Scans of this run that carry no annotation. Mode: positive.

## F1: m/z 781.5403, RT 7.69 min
179.0680 5
299.1619 9
339.1916 5
385.2345 52
386.2359 13
387.2401 5
401.2643 6
419.2764 100
420.2793 31
421.2773 6

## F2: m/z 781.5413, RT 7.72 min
179.0627 5
220.0966 5
385.2316 57
386.2374 26
387.2392 8
389.2373 5
401.2640 9
419.2746 100
420.2821 25
779.5148 6

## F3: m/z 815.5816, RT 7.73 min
207.0988 7
228.0755 8
272.9125 7
337.2469 7
363.1583 8
386.2251 7
419.2756 100
420.2806 33
433.2678 8
578.3784 7

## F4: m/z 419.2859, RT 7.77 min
219.0909 11
220.1008 10
247.0198 9
286.1182 10
300.1878 11
309.1086 9
364.1978 11
375.2677 9
401.8972 11
417.2602 100

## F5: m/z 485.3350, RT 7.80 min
149.0538 100
217.1179 53
244.1435 71
273.1557 46
317.1704 95
329.2046 95
385.2336 49
411.2874 70
451.3145 79
467.3142 92

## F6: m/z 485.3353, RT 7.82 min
191.0950 53
245.1468 38
261.1472 64
285.1846 56
311.1974 62
317.1728 67
329.2089 100
367.2357 46
381.2405 40
411.2856 45

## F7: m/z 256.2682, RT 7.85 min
105.0660 89
116.1031 79
120.0893 76
130.0775 100
175.1480 84
185.0540 89
201.0992 73
209.0480 81
240.0872 83
241.1987 75

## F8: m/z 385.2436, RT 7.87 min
179.0659 8
219.0942 19
247.1292 10
258.1534 11
259.1280 13
260.1355 10
298.1894 8
299.1615 14
367.2244 7
383.2549 100

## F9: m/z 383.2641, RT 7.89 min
159.1101 43
175.1511 46
179.0683 74
219.0959 100
253.1525 59
258.1545 49
259.1302 44
298.1905 54
299.1604 91
335.2473 51

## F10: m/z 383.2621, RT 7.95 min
119.0849 12
131.0816 12
187.1472 10
217.1184 27
221.1141 18
258.1578 100
285.2185 11
299.1598 50
331.2704 9
369.2342 12

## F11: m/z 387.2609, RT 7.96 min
178.0944 7
217.1194 42
218.1233 9
257.1505 7
258.1585 100
259.1608 16
275.1607 7
299.1611 80
300.1646 13
369.2394 16

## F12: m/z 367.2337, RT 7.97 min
127.0356 79
127.1097 78
147.0773 85
159.1149 81
185.1343 100
213.1257 87
267.2115 83
283.1948 91
301.2180 98
331.2624 83

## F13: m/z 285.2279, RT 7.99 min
94.9055 47
128.8593 51
131.0821 67
141.0780 50
183.1142 44
201.1628 78
211.1398 43
242.1055 44
267.2087 100
283.2034 66

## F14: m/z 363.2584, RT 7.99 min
135.0772 20
145.0960 14
180.1086 19
220.1454 17
234.1567 100
235.1611 21
247.1672 17
275.1595 78
345.2386 32
346.2498 22

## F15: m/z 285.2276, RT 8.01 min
141.0717 58
159.0873 58
161.0969 71
187.1504 56
201.1586 57
234.1418 58
239.1800 60
261.1975 51
267.2159 98
283.2113 100

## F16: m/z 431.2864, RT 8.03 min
132.0898 58
147.0797 54
159.0522 62
215.1671 57
235.1285 63
311.0892 56
363.2466 100
376.7361 58
385.2374 90
415.2141 100

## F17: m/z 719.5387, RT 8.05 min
177.9993 4
209.0770 4
293.1129 4
369.2392 17
370.2436 18
371.2541 100
372.2565 35
373.2578 13
387.2498 7
653.3412 4

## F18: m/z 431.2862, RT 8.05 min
95.0878 47
166.0297 49
235.1286 47
363.2472 100
386.2286 51
388.2848 47
415.2099 49
416.2843 66
428.2406 60
429.3191 55

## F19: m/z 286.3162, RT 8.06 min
120.0915 47
129.0693 45
145.0972 68
169.0956 46
179.0016 54
185.1280 68
212.1095 49
223.0921 61
224.1069 51
284.2892 100

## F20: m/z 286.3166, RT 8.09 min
128.0584 86
144.0851 75
145.1147 100
167.1395 72
173.1010 84
176.1584 63
194.1078 72
210.9083 69
231.1576 68
268.3168 73

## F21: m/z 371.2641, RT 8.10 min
117.0660 3
120.0893 3
123.0828 3
142.0734 5
195.1074 3
241.1556 3
257.1913 3
259.0884 3
353.2589 3
369.2389 100

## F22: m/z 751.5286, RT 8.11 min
178.0946 5
218.1263 4
235.1281 3
247.1279 3
259.1295 39
260.1320 8
369.2400 8
387.2494 100
388.2538 27
389.2576 4

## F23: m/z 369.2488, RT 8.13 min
120.0893 24
147.0627 25
179.0895 27
191.1218 29
211.1078 23
227.1384 24
311.0714 24
325.2282 25
358.2477 26
367.2260 100

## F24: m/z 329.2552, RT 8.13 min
135.0817 37
143.0848 37
145.0995 58
171.1174 38
187.1126 32
199.1452 36
241.1939 38
267.2116 38
283.2028 100
285.2177 83

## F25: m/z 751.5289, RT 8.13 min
178.0951 12
207.0968 4
219.0976 16
259.1294 26
260.1382 3
299.1594 4
369.2409 8
370.2471 4
387.2501 100
388.2532 32

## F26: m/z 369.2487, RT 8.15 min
108.0285 24
279.1721 23
285.2214 53
301.2200 33
331.2630 33
336.2059 25
355.7546 22
359.1683 22
366.1454 27
367.2239 100

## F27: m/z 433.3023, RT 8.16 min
203.0203 51
258.1570 50
272.9091 52
276.1514 53
285.1659 100
331.1844 53
375.7477 48
403.2194 56
415.2833 62
431.2790 91

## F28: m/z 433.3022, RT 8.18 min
210.1487 62
226.9476 88
234.1202 71
285.1681 72
297.2157 60
304.2567 77
311.3029 80
366.2669 61
415.2816 100
431.2713 87

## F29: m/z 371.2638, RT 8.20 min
107.0851 4
121.0903 4
129.0761 3
149.0583 4
249.0951 4
258.1121 3
286.2227 4
313.1794 4
369.2390 100
369.2988 9

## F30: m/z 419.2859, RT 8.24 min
96.0529 66
178.0922 78
196.1179 62
255.0613 73
338.2162 78
370.2493 92
401.2611 95
405.3004 65
417.1663 70
417.2937 100

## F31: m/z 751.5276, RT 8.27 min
178.0922 3
179.0661 33
180.0742 4
219.0962 8
259.1285 7
369.2377 6
385.2683 5
387.2496 100
388.2536 32
389.2536 7

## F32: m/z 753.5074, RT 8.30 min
179.0644 17
219.1005 20
231.1350 8
259.1276 8
260.1319 8
369.2375 12
387.2074 8
387.2495 100
388.2536 21
389.2516 14

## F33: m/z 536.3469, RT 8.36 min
123.1139 77
189.0997 100
213.0357 70
270.1252 74
272.1801 89
324.1482 70
331.1239 74
469.2784 71
504.3110 77
518.2166 76

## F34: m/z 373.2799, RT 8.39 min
163.1420 10
202.1081 16
214.0243 11
261.1424 12
286.2196 11
297.1922 14
302.1916 12
304.1427 10
309.2175 13
371.2530 100

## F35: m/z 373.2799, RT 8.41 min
107.0500 25
252.9041 23
285.1528 23
287.7466 28
295.1845 27
314.3444 25
364.2813 26
370.2353 25
371.1571 43
371.2522 100

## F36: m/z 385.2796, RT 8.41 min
179.0662 78
181.1060 38
193.0830 41
218.1266 47
219.0982 100
247.1342 44
259.1651 47
364.2974 40
369.2288 35
383.2704 47

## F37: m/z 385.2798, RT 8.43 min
167.0672 37
177.0917 44
178.0963 34
179.0654 100
219.0989 96
255.1700 30
259.1285 37
369.2385 42
371.2531 45
383.2100 38

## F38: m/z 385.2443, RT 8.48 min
152.0774 24
179.0670 52
180.0726 100
193.0842 17
205.0852 20
219.0974 81
221.1170 28
263.1243 23
383.2482 17
383.2766 17

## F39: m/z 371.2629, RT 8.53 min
49.9569 6
129.0468 9
133.1004 5
175.1455 7
194.1661 6
215.1087 7
217.1174 6
219.1058 8
314.3341 6
369.2389 100

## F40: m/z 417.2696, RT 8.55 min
177.0975 30
206.0947 29
209.0885 27
223.1785 31
247.0935 100
317.2061 28
389.2663 26
400.3430 28
415.2447 39
415.2888 66

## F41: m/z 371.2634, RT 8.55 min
135.1149 10
141.0788 8
219.1118 7
223.1041 8
241.1896 7
294.6755 9
324.3173 8
360.2473 7
368.7054 7
369.2397 100

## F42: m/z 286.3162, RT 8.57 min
169.1192 57
171.1180 45
183.9729 51
214.9134 57
220.9344 100
227.1358 45
247.1486 54
261.2397 50
284.2969 70
284.3292 70

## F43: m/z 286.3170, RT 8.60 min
161.1324 78
162.0964 84
190.1657 74
211.0647 100
215.1439 74
268.2916 88
269.2425 98
284.2870 66
284.3311 82

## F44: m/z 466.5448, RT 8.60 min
191.0752 53
252.0633 57
285.0949 64
356.2130 54
358.7305 63
360.2135 57
365.2648 61
366.2706 100
424.9711 55
463.2980 56

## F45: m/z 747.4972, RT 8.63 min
217.1218 10
219.0957 10
225.1632 11
235.8138 13
333.1984 10
385.2331 100
386.2396 34
387.2545 13
483.3381 11
717.4511 9

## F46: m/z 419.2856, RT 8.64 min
184.0698 35
209.0577 43
209.1056 36
244.0540 37
263.1633 79
350.8891 38
377.1918 36
416.2031 43
417.2066 34
417.2592 100

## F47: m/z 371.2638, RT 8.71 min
183.0963 24
187.1458 30
197.1308 41
206.0831 23
207.9760 23
235.1508 23
287.8615 24
331.6775 23
369.2379 100
369.2973 36

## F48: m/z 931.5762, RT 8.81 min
161.0537 53
229.1204 66
255.1722 37
273.1390 60
295.1286 52
355.0563 38
412.2695 48
435.2066 42
463.2377 100
570.2141 44

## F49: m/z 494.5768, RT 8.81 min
141.0952 65
225.1270 67
241.2821 67
288.9176 100
305.6818 72
356.9152 62
371.3083 62
401.0118 63
410.2353 74
419.1722 66

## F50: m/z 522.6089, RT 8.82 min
117.0702 97
144.9918 100
215.1143 88
259.1458 91
279.0853 97
296.1222 93
458.3087 95
474.8512 91
479.2953 98
490.2977 90

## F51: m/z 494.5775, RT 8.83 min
105.0680 74
144.0754 100
150.1342 75
159.1147 85
166.0929 75
215.1085 81
222.9791 85
269.1245 74
361.2336 89
427.3082 74

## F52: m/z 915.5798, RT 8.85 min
295.1292 73
296.1346 100
317.1741 79
385.2555 86
411.2458 75
446.2503 74
447.2495 91
479.2619 78
553.2524 64
563.3821 72

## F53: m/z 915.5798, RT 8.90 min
229.1152 79
297.1801 85
309.1787 94
329.2047 83
352.1672 68
397.2358 100
481.2970 71
665.4153 69
847.5135 71
913.5245 90

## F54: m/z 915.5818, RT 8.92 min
243.1351 96
313.1731 100
363.1853 84
392.1979 76
447.2416 93
495.5687 73
549.3489 85
632.3953 78
911.5757 83
913.5366 73

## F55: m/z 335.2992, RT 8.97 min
139.0786 70
173.1337 73
205.1214 71
212.2343 75
230.1420 79
288.7335 82
315.1922 68
315.2452 86
333.2030 92
333.2862 100

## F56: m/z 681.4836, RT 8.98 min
233.0467 9
260.1339 9
266.2136 7
316.2567 8
335.2030 8
351.2851 100
352.2866 34
540.3629 7
663.4601 8
678.4592 8

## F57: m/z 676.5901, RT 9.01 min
302.2559 7
303.2693 14
323.2551 6
337.2424 8
351.2866 100
352.2863 19
367.2534 5
392.3155 5
512.4217 6
512.9247 6

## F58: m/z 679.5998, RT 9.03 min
123.1137 6
184.1212 6
187.1093 6
303.2634 11
304.2688 7
314.1823 6
317.7911 7
347.2283 6
351.2852 100
352.2896 34

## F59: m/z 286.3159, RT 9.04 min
102.0845 8
127.1524 6
155.1432 5
156.1066 6
209.0742 6
217.2040 6
245.9734 5
262.0959 7
268.3016 8
284.2924 100

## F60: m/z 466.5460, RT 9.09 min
172.0174 80
199.1061 67
207.0961 70
222.1243 80
242.2823 100
268.0811 82
293.0755 64
365.2665 68
413.1275 83
432.3100 65

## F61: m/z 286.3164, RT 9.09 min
139.9629 19
151.0822 18
156.9956 22
185.9787 22
195.9285 19
215.1994 20
220.9331 37
250.1425 20
268.2988 22
284.2938 100

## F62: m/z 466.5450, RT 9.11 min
159.1125 90
195.0909 100
198.1412 93
230.0486 89
235.1206 90
237.1238 92
254.0453 98
275.1663 98
280.0976 100
349.1376 90

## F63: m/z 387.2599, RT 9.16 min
180.0761 36
181.0765 35
191.0641 22
193.0895 26
199.0302 25
219.0992 100
220.0998 48
235.0899 39
248.1036 56
385.1774 29

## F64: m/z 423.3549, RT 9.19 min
105.0661 55
207.0358 52
226.9527 62
288.9159 100
323.2394 51
377.2927 56
395.3015 68
402.2968 54
421.2308 56
421.2986 62

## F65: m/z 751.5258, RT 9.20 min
114.0918 10
175.1087 9
199.1538 9
320.0839 10
369.0533 10
387.2482 100
388.2498 24
701.4467 11
709.3862 12
749.5101 11

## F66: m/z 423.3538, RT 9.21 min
189.1649 87
215.1523 85
226.9494 90
246.1666 97
264.2071 95
267.2633 84
288.9213 100
360.3456 80
377.2652 85
407.3220 84

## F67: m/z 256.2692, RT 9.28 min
98.0954 67
111.1224 63
126.1288 61
135.1173 58
186.9979 65
201.1361 63
230.9762 64
237.1912 70
238.2560 100
244.9537 68

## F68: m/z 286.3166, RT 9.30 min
121.0992 38
147.1160 41
220.9346 48
226.0511 44
268.3027 39
269.2327 34
283.1571 36
284.1594 35
284.2946 100

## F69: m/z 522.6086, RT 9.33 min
124.9849 76
184.8871 78
224.9815 78
279.1728 86
315.2248 91
320.9005 83
358.9837 76
477.2543 79
482.3784 100
489.8104 88

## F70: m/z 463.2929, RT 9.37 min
127.1456 73
131.0601 73
173.0866 100
223.0893 77
251.1570 91
273.1460 73
309.2069 88
331.1705 80
426.2191 75
460.2757 80

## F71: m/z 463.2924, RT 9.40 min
145.0998 61
173.1337 69
179.0416 58
200.9695 70
226.0539 64
226.9495 100
227.1025 56
385.2398 70
403.8070 65
460.7837 61

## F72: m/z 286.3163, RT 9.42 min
163.1523 39
201.1616 37
209.0800 44
217.1982 38
220.9453 33
229.1529 37
268.2930 50
275.7014 40
284.2941 100
284.3280 57

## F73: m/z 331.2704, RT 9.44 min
105.0691 62
117.0699 34
121.1027 38
145.1038 40
147.1143 53
175.1482 35
257.1889 44
267.2130 82
285.2195 100
286.2256 38

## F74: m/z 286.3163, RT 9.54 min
106.0825 21
171.9782 18
185.9868 24
220.9346 34
251.1855 26
267.1661 18
267.2181 18
268.2990 21
284.2934 76
284.3277 100

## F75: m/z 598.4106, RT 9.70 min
144.0779 64
196.0342 56
226.9494 100
287.2574 55
386.2287 60
430.9094 100
482.7516 66
595.2815 65
596.2045 59
596.4196 81

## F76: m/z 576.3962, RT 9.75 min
135.0824 49
226.9513 52
255.0992 46
273.2247 49
298.1774 44
439.8780 43
442.8637 64
539.1604 43
561.4018 44
573.9396 100

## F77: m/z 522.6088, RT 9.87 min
113.0650 44
133.1003 40
184.8851 43
252.1766 50
270.3139 100
295.1195 48
307.1590 44
388.8457 56
434.8330 41
520.5818 46

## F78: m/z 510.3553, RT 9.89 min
107.9642 12
126.0973 7
209.1284 9
243.0691 8
270.3239 7
285.2804 8
424.3017 6
492.5505 8
507.8645 12
508.5781 100

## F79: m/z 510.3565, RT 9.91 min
145.0999 8
233.1228 9
329.2646 8
403.8074 9
471.7917 8
499.3521 8
507.0361 8
508.3232 8
508.4757 9
508.5804 100

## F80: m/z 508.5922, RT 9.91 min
157.0979 77
184.8837 57
226.9557 77
233.1593 57
270.3114 61
288.9062 62
306.8968 100
413.2650 61
413.3176 69
465.9424 71

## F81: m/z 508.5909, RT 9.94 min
109.0968 70
148.0908 70
158.9614 71
196.0766 73
218.9238 100
279.2227 71
281.1880 70
432.8158 89
465.3248 74
492.5055 82

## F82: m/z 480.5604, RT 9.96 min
341.8536 48
366.8051 57
413.2733 45
441.1320 47
441.2950 54
477.3175 41
478.3173 100
478.4284 49

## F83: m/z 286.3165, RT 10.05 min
96.0901 30
97.0995 26
125.0933 32
136.1187 27
217.1191 28
220.2126 28
244.2255 28
261.8996 30
268.3192 30
284.2938 100

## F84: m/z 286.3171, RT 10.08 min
109.1006 34
119.0860 32
138.1368 33
150.1392 44
173.1468 33
220.1677 33
220.9303 81
238.2205 29
268.1689 41
284.2939 100

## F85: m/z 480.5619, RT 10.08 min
185.1245 31
230.8944 30
230.9307 37
235.0658 34
278.1852 32
366.9151 36
444.8009 30
466.3890 30
477.3153 100
478.3207 54

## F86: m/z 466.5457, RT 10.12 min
194.0437 53
231.1783 53
270.3140 100
353.8385 61
382.8559 61
383.2182 56
387.0068 54
390.2674 58
421.3588 56
421.4078 56

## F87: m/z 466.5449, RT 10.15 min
157.1351 77
173.0105 92
221.1550 80
242.2824 100
254.2828 75
286.1755 73
430.9076 77
451.3264 73
454.9659 75
456.3636 84

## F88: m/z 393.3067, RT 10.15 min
149.0217 100
150.0242 21
151.0208 7
167.0332 17
168.0309 6
178.9909 6
219.0939 6
279.1585 6
281.1640 7
350.8089 6

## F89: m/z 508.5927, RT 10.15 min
276.1505 35
291.2957 43
305.1984 34
306.8923 39
334.0996 36
360.8517 40
413.2603 100
414.2724 38
439.1352 36
505.3114 38

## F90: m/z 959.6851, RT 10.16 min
158.9667 12
226.9493 19
302.1428 11
413.2646 100
414.2686 36
457.2555 11
569.3790 60
570.3845 31
571.3896 9
610.4020 12

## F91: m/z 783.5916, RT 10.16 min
226.9491 7
301.1418 6
393.2958 100
393.3524 9
394.3007 15
395.3025 6
413.2657 56
414.2709 16
415.2670 15
454.2900 6

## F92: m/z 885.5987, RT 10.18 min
413.2657 37
414.2701 13
494.5655 44
495.2987 100
495.5639 11
496.3028 38
496.5713 7
497.3032 7
536.3264 5
883.5764 8

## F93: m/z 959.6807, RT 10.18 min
226.9530 6
301.1375 7
413.2638 100
414.2678 25
415.2651 5
454.2882 5
569.3799 45
570.3813 20
571.3897 5
959.6667 9

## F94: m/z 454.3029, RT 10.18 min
123.0762 4
158.9694 4
252.8800 4
301.1392 11
320.8629 4
413.2639 100
414.2701 37
415.2660 5
451.3765 5
452.3795 5

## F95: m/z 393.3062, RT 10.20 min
114.1281 9
149.0223 100
150.0237 24
151.0309 9
158.9645 8
167.0319 13
261.0596 9
280.1644 9
327.2276 9
391.2855 16

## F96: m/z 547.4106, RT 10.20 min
184.8894 6
193.0119 23
305.1382 100
306.1390 9
323.1460 11
346.1707 10
413.2676 12
511.3256 6
545.3585 8
545.4055 6

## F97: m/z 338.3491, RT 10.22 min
95.0849 25
111.1147 39
125.1345 26
149.1352 29
156.1365 28
167.1423 24
198.1875 35
268.2664 46
303.3034 66
321.3142 100

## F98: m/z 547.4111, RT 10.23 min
158.9609 9
193.0106 33
211.0232 12
234.0354 8
305.1367 100
306.1427 16
323.1461 28
411.8825 9
451.3695 11
545.3646 27

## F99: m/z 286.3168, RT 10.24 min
124.1183 4
140.1347 4
144.1017 3
200.1717 3
217.9906 4
229.2279 4
252.7649 5
268.3005 3
269.2976 3
284.2940 100

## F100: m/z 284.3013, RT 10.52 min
112.1150 55
123.1116 57
172.1689 72
174.9799 69
210.0135 68
217.1161 55
231.8908 58
261.8924 100
266.2803 70
282.1500 84

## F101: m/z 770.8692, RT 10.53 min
158.9624 33
226.9512 100
362.9251 22
430.9148 23
498.8969 23
550.8096 9
566.8846 11
598.4089 10
692.5933 9
754.3196 9

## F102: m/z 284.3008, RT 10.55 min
107.0831 81
148.1340 84
216.1141 81
216.9312 100
219.2178 81
228.8877 76
233.8983 84
245.8828 90
261.8928 76
266.2851 90

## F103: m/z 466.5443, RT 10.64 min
158.9670 98
214.2517 98
242.2823 81
247.2363 81
249.1490 100
255.1474 98
264.8259 87
265.0397 89
270.3247 94
352.7882 85

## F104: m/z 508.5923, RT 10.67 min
216.9142 51
226.9485 73
240.2860 68
256.2935 96
270.3120 55
284.3311 100
306.9032 91
371.1638 62
441.2890 98
494.8229 52

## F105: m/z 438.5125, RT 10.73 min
132.9903 28
170.9721 33
189.0201 32
214.2514 45
301.1718 36
315.1543 100
320.8499 31
321.8632 30
361.3513 33
371.1708 29

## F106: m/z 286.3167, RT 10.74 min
174.0148 15
210.8824 13
213.1487 13
217.1218 13
232.8706 12
242.8400 16
244.1413 16
263.9001 15
268.2974 13
284.2954 100

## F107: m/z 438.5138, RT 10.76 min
242.2821 100
271.8811 62
272.2520 74
284.8206 62
301.2029 60
315.1453 63
316.1472 60
321.8715 69
436.0257 64
436.5092 86

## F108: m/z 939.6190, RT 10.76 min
158.9656 15
226.9488 64
298.1880 13
362.9254 26
430.9174 23
508.5801 14
522.5960 100
523.6070 27
524.6080 14
566.8732 12

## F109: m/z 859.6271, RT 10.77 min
222.8873 12
226.9535 18
235.0992 11
263.1538 11
320.8622 14
438.4998 24
439.5045 27
441.2956 100
442.3049 28
612.4339 12

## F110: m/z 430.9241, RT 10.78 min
158.9637 22
192.1083 5
226.9506 100
228.9526 6
252.8535 6
252.8757 5
264.9714 6
294.9355 6
362.9232 10
428.3127 9

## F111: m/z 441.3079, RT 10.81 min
137.0537 3
237.0075 4
242.2842 7
306.8917 6
315.1470 4
371.1596 6
438.2606 4
438.5022 100
439.2765 4
439.5057 71

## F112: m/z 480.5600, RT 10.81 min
232.1636 10
242.9239 8
254.2862 9
286.3107 9
354.9784 9
441.2974 100
442.3001 28
443.2987 18
477.2276 8
477.3207 10

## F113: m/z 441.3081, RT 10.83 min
140.9535 3
158.9668 3
215.2547 3
226.9428 3
242.2882 3
315.1527 10
407.2260 3
421.7235 3
438.5022 100
439.5046 61

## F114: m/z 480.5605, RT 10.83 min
151.0943 17
226.9496 14
228.2738 17
294.3135 12
295.9445 12
317.9580 17
320.8713 18
411.2563 14
441.2932 100
442.3011 45

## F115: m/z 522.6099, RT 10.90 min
184.8854 38
216.9158 44
226.9503 38
270.3163 100
320.8604 51
336.8329 34
336.9388 32
388.8482 44
442.2956 41
520.5775 91

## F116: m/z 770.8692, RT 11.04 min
158.9625 43
161.0594 13
226.9515 100
362.9289 35
430.9136 50
498.9028 32
523.5773 13
566.8862 37
634.8793 19
704.6164 15

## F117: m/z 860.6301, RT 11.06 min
226.9494 17
294.9395 10
320.8556 13
438.4993 35
439.5084 24
441.2978 100
442.2998 37
443.3014 12
491.3358 10
557.8724 10

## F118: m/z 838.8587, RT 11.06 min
158.9639 18
226.9505 100
430.9145 17
498.9025 13
566.8914 50
568.8903 15
702.8662 57
703.8786 12
704.6185 21
770.8475 13

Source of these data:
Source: Cyanobacteria
Instrument: maXis
Preparation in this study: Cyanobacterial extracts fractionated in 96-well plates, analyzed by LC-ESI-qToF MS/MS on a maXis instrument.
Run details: method: LC-ESI-qToF MS/MS, maXis
Project: Cyanobacteria
